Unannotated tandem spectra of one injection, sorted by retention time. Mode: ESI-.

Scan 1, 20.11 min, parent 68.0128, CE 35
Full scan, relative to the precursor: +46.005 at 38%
50.0024:36 / 65.9973:3 / 68.0129:100

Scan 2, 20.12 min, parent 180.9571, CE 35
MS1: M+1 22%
74.9925:100 / 140.9645:41 / 158.9754:14

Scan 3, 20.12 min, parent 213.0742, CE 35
63.9612:10 / 64.9690:21 / 65.9683:2 / 92.0493:3 / 93.0526:4 / 136.0426:3 / 137.0461:2 / 141.0004:3 / 142.0041:5 / 147.0997:8 / 149.1154:11 / 156.0113:2 / 157.0151:2 / 213.0778:100

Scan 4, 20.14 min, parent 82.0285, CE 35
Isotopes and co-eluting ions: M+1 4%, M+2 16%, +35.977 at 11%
55.0177:2 / 64.0180:6 / 65.9972:8 / 66.0085:5 / 82.0286:100

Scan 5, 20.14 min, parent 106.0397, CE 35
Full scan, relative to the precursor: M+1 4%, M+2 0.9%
56.0375:1 / 59.8948:1 / 64.0180:9 / 64.9086:1 / 65.0133:15 / 70.8897:1 / 72.8916:1 / 79.0288:1 / 106.0399:100

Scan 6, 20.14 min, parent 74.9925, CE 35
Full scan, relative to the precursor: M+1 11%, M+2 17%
59.9661:1 / 74.9926:100

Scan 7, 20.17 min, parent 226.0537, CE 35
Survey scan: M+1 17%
57.0333:78 / 74.9925:5 / 92.0492:11 / 141.0004:28 / 156.0114:100 / 226.0537:53

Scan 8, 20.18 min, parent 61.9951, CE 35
60.9918:1 / 61.9871:100 / 61.9952:46

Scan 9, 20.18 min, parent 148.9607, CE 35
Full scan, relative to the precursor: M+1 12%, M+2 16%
74.9925:53 / 106.0397:3 / 148.9608:100

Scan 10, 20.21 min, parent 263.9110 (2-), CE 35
74.9925:30 / 215.9370:51 / 216.7655:72 / 224.9421:100 / 225.4428:33 / 237.4219:29 / 237.9201:42 / 237.9323:86 / 250.4115:58 / 250.9089:93 / 250.9241:68 / 251.4229:27 / 259.4280:34 / 259.9268:36

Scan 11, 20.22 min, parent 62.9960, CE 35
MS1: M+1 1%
62.9961:100

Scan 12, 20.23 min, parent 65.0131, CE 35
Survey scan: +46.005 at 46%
64.0054:2 / 65.0132:100

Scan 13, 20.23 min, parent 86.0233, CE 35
72.9747:5 / 73.0253:5 / 86.0235:100

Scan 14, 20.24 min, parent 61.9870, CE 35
60.9918:1 / 61.9871:100 / 61.9952:46

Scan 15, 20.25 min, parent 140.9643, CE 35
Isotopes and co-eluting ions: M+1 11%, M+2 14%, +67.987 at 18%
63.9611:5 / 74.9925:100

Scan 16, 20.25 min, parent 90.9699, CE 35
50.0024:6 / 52.0113:1 / 59.9660:1 / 61.9001:1 / 64.0181:1 / 72.9855:1 / 74.9895:9 / 90.9701:100

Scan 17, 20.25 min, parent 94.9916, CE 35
76.9688:100 / 94.9918:48

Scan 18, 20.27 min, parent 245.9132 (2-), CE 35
74.9925:72 / 75.9933:16 / 76.9901:14 / 219.9337:41 / 219.9444:12 / 222.0950:13 / 232.9234:100 / 233.4238:40 / 241.4410:15 / 241.9396:21 / 254.4302:18 / 254.9297:22 / 338.8952:14 / 413.8886:14

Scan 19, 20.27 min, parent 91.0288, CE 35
50.0024:17 / 64.0180:5 / 72.8841:3 / 72.8863:4 / 74.9895:34 / 91.0289:100

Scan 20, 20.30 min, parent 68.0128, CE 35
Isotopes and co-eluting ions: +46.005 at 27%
50.0024:37 / 65.9973:3 / 68.0129:100

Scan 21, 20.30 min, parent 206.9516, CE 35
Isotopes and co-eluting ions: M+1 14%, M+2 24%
74.9925:1 / 132.9832:7 / 148.9606:1 / 188.9409:1 / 206.9517:100

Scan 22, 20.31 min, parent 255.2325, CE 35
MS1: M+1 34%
74.9926:3 / 76.9901:1 / 148.9607:1 / 172.9759:2 / 214.9330:1 / 215.9429:2 / 228.9327:2 / 228.9438:1 / 241.9108:1 / 241.9226:3 / 241.9348:1 / 242.9214:1 / 250.9390:2 / 255.2327:100

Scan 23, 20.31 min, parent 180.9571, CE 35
74.9925:100 / 140.9645:46 / 158.9753:17 / 180.9571:6

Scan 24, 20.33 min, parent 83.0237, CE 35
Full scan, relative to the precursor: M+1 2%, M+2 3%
65.0132:2 / 65.9972:1 / 68.0003:1 / 83.0238:100

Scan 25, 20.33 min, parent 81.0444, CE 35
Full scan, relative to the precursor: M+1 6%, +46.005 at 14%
64.0180:4 / 65.0133:17 / 81.0445:100

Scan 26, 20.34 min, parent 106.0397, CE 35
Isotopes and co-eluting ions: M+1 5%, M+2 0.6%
64.0180:10 / 65.0132:13 / 79.0289:1 / 106.0398:100

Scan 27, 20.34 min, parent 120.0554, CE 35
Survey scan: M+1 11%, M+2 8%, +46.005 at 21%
61.9870:1 / 65.0132:4 / 65.9972:1 / 71.8787:1 / 72.9079:1 / 72.9229:1 / 79.0288:3 / 93.0080:3 / 94.9919:5 / 105.0319:2 / 120.0555:100

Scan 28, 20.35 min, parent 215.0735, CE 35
65.9570:13 / 66.9648:22 / 74.9925:3 / 93.0526:4 / 132.9831:3 / 143.9999:5 / 144.0080:5 / 147.0998:7 / 148.9608:29 / 149.1154:14 / 174.9402:8 / 188.9537:3 / 192.9511:5 / 215.0735:100

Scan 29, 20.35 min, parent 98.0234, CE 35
66.0084:4 / 70.0286:3 / 80.0129:2 / 80.0240:2 / 90.8791:2 / 98.0235:100

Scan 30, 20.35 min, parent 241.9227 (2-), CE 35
74.9926:70 / 175.9748:14 / 202.9536:16 / 215.0941:13 / 215.9156:15 / 215.9432:49 / 216.4437:16 / 226.8887:13 / 228.9049:18 / 228.9329:94 / 228.9444:15 / 229.4336:23 / 241.9228:100 / 431.8306:15

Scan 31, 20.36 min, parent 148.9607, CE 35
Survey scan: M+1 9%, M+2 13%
74.9925:57 / 106.0399:4 / 148.9608:100

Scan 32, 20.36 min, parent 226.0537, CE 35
57.0333:88 / 74.9925:5 / 92.0493:11 / 141.0005:29 / 156.0115:100 / 226.0538:64

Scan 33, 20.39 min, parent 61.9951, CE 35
60.9919:1 / 61.9871:100 / 61.9952:45

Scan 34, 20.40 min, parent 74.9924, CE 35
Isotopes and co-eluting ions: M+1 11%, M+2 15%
74.9925:100

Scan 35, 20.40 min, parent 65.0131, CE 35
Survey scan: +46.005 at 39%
64.0054:3 / 64.9690:1 / 65.0133:100

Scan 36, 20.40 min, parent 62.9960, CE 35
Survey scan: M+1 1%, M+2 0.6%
60.9918:1 / 62.9961:100

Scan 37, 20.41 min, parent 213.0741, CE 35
63.9612:11 / 64.9690:21 / 65.9684:2 / 92.0492:3 / 93.0526:3 / 136.0427:2 / 137.0461:2 / 141.0005:3 / 142.0040:5 / 147.0998:8 / 149.1154:11 / 156.0115:2 / 157.0152:2 / 213.0778:100

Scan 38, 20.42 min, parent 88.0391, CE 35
51.3075:9 / 55.2993:8 / 69.3347:10 / 70.0625:10 / 73.2307:12 / 74.7856:10 / 80.8435:12 / 88.0391:100

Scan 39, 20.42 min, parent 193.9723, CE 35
61.9870:8 / 64.0322:3 / 74.9924:4 / 89.9221:3 / 166.1421:3 / 193.9723:100

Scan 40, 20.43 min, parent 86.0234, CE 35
50.5881:3 / 52.8508:4 / 55.5465:4 / 57.8264:4 / 63.7892:4 / 63.7911:4 / 69.3768:4 / 69.6836:4 / 75.3289:5 / 83.0222:4 / 86.0234:100

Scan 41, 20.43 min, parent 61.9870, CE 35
60.9919:1 / 61.9871:100 / 61.9952:48

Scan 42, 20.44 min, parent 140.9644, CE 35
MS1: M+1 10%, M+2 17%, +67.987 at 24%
63.9611:6 / 74.9925:100

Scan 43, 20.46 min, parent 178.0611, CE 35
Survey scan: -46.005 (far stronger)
61.9871:100 / 81.0446:56 / 82.0399:57 / 107.0237:49 / 109.0394:73 / 119.0238:43 / 126.9173:44 / 136.0507:92 / 137.0345:69 / 137.9398:50 / 140.9311:42 / 151.0503:61 / 151.8194:41 / 178.0615:43

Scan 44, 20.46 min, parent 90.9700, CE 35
50.0024:4 / 69.0101:1 / 74.9895:8 / 90.9700:100

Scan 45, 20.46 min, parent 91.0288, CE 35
50.0024:22 / 59.9660:2 / 64.0180:4 / 65.0133:2 / 74.9895:21 / 91.0289:100

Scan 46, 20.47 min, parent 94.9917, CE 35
76.9687:100 / 94.9917:48

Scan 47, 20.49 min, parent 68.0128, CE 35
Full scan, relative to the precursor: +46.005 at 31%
50.0024:37 / 65.9973:3 / 68.0129:100

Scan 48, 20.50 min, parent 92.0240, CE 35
50.0024:7 / 65.0133:100 / 92.0241:63

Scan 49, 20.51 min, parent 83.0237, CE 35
65.0133:2 / 65.9973:1 / 83.0238:100

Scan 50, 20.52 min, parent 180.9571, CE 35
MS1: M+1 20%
74.9925:100 / 140.9645:51 / 158.9752:16

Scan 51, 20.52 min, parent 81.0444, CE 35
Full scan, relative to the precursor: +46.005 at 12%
64.0180:4 / 65.0132:17 / 67.9943:1 / 76.0046:1 / 78.0367:1 / 81.0445:100

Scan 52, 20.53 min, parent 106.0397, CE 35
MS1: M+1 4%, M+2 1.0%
64.0180:10 / 65.0132:15 / 79.0289:1 / 106.0398:100

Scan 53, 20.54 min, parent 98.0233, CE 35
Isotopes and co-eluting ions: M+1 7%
57.9733:2 / 66.0085:5 / 67.0991:2 / 70.0285:4 / 88.0231:2 / 98.0235:100

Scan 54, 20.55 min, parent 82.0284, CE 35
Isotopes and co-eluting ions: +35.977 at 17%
55.0177:1 / 64.0180:6 / 65.9972:11 / 66.0085:5 / 82.0285:100

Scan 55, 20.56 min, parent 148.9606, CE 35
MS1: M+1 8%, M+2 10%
74.9925:53 / 106.0397:3 / 148.9608:100

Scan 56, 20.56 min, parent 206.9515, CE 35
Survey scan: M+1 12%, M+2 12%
74.9925:2 / 132.9832:8 / 206.9517:100

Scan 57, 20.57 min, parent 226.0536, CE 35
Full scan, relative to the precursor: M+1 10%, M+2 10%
57.0333:84 / 92.0492:8 / 141.0005:24 / 156.0114:100 / 226.0536:55

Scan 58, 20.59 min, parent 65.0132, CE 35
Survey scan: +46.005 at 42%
64.0054:3 / 65.0132:100

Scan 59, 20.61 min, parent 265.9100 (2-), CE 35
74.9925:67 / 217.4359:21 / 217.9718:39 / 226.9406:26 / 232.9238:16 / 239.9305:39 / 239.9487:35 / 252.9062:15 / 252.9194:100 / 253.4194:18 / 265.9090:76 / 291.9229:73 / 309.9329:37 / 415.9175:14

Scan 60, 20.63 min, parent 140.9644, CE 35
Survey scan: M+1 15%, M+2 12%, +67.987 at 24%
63.9612:6 / 74.9925:100

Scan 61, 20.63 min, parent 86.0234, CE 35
50.1494:4 / 52.0700:4 / 52.7797:3 / 53.3973:3 / 55.1959:4 / 58.0284:6 / 64.4979:4 / 66.7361:4 / 72.6566:4 / 81.8227:4 / 86.0234:100

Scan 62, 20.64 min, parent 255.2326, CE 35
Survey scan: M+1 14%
74.9924:3 / 132.9831:1 / 148.9606:2 / 172.9758:2 / 188.9536:1 / 214.9335:1 / 215.9437:2 / 228.9327:3 / 241.9108:2 / 241.9225:4 / 241.9343:1 / 242.9218:1 / 250.9389:1 / 255.2327:100

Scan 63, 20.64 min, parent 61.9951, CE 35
60.9919:1 / 61.9871:100 / 61.9952:50

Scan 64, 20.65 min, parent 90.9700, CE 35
50.0024:7 / 55.9651:1 / 57.9107:1 / 59.9661:1 / 64.0181:2 / 69.8956:1 / 74.9895:8 / 90.9701:100

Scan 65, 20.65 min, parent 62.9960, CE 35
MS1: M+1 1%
60.9919:1 / 62.9961:100

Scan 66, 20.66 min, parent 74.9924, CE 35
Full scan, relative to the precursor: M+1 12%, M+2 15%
74.9925:100

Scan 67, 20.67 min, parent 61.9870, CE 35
60.9919:1 / 61.9871:100 / 61.9952:50

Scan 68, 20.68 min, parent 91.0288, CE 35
50.0023:20 / 64.0179:4 / 68.0020:3 / 74.9895:27 / 91.0288:100

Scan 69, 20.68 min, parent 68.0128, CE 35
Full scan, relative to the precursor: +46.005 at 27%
50.0024:34 / 65.9973:3 / 68.0129:100

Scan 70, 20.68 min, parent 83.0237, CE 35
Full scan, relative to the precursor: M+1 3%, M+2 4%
65.0132:2 / 65.9973:1 / 68.0003:1 / 83.0238:100

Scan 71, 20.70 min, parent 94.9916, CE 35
76.9688:100 / 94.9917:52

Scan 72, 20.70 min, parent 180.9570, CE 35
74.9925:100 / 140.9645:44 / 158.9752:16

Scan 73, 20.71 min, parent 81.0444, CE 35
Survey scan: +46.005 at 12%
64.0180:5 / 65.0132:14 / 81.0445:100

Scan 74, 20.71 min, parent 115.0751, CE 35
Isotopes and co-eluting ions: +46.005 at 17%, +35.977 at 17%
59.0127:5 / 65.0132:4 / 71.0126:8 / 71.0489:17 / 73.0394:32 / 74.9122:4 / 74.9925:50 / 75.8967:4 / 88.0312:5 / 89.0133:7 / 97.9302:4 / 98.0916:4 / 115.0752:100

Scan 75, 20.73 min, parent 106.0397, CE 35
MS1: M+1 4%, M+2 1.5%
64.0180:11 / 65.0132:15 / 79.0288:1 / 106.0398:100

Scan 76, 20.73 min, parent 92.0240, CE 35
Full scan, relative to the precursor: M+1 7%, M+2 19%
50.0024:7 / 65.0132:100 / 92.0241:62

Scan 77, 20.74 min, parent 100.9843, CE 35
56.9945:80 / 58.0285:80 / 60.9919:50 / 74.9924:100 / 85.9937:14 / 86.9317:15

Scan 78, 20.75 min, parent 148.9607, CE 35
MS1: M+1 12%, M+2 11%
74.9925:57 / 106.0399:4 / 148.9608:100

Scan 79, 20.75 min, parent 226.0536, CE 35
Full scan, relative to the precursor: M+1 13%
57.0333:88 / 92.0492:11 / 141.0004:28 / 156.0114:100 / 226.0537:54

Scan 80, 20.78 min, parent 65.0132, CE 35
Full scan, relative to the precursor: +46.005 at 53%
64.0054:3 / 65.0133:100

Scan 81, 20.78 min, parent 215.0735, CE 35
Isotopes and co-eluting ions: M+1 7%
65.9570:11 / 66.9648:22 / 74.9925:3 / 93.0526:4 / 132.9831:3 / 142.9963:4 / 143.9998:6 / 144.0078:4 / 147.0997:7 / 148.9608:27 / 149.1154:13 / 174.9402:8 / 192.9507:4 / 215.0734:100

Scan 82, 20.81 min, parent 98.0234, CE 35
50.0673:2 / 51.9260:2 / 62.9210:2 / 63.9163:2 / 66.0085:4 / 67.9870:2 / 70.0286:3 / 80.0128:2 / 98.0235:100

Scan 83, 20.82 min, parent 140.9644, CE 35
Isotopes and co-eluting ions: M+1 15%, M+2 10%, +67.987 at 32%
63.9612:4 / 74.9925:100

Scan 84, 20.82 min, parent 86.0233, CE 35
54.4353:4 / 55.6837:4 / 57.4452:3 / 69.4372:4 / 69.4884:4 / 69.5347:5 / 72.4701:4 / 72.6214:4 / 72.6433:4 / 80.0023:4 / 86.0235:100

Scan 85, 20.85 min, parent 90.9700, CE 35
50.0024:4 / 59.9661:1 / 63.0858:1 / 63.8884:1 / 63.9455:1 / 64.0179:1 / 67.9470:1 / 74.9625:1 / 74.9895:8 / 82.9322:1 / 82.9353:1 / 90.9701:100

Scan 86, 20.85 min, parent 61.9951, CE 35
60.9919:1 / 61.9871:100 / 61.9952:49

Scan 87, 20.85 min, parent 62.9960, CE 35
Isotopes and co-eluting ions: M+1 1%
62.9961:100

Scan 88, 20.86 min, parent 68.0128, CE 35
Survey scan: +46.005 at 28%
50.0024:34 / 65.9973:3 / 68.0129:100

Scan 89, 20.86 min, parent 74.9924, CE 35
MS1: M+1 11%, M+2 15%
74.9925:100

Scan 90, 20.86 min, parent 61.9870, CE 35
60.9918:1 / 61.9871:100 / 61.9952:49

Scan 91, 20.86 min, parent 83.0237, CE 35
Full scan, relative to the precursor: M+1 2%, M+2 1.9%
65.0132:2 / 65.9973:1 / 68.0003:1 / 83.0238:100

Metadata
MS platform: Q Exactive
Preparation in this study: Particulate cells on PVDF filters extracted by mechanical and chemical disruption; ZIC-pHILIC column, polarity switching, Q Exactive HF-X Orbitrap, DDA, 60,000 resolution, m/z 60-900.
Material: marine particulate matter on filter
Latitude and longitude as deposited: 48.15 N, 123.01 W
Method: HILIC negative mode DDA
Dose: 90 nM
Setting: Puget Sound seawater, 8 m depth, summer
Treatment: 13C7,15N-labelled homarine
Time: 48 hours
Project: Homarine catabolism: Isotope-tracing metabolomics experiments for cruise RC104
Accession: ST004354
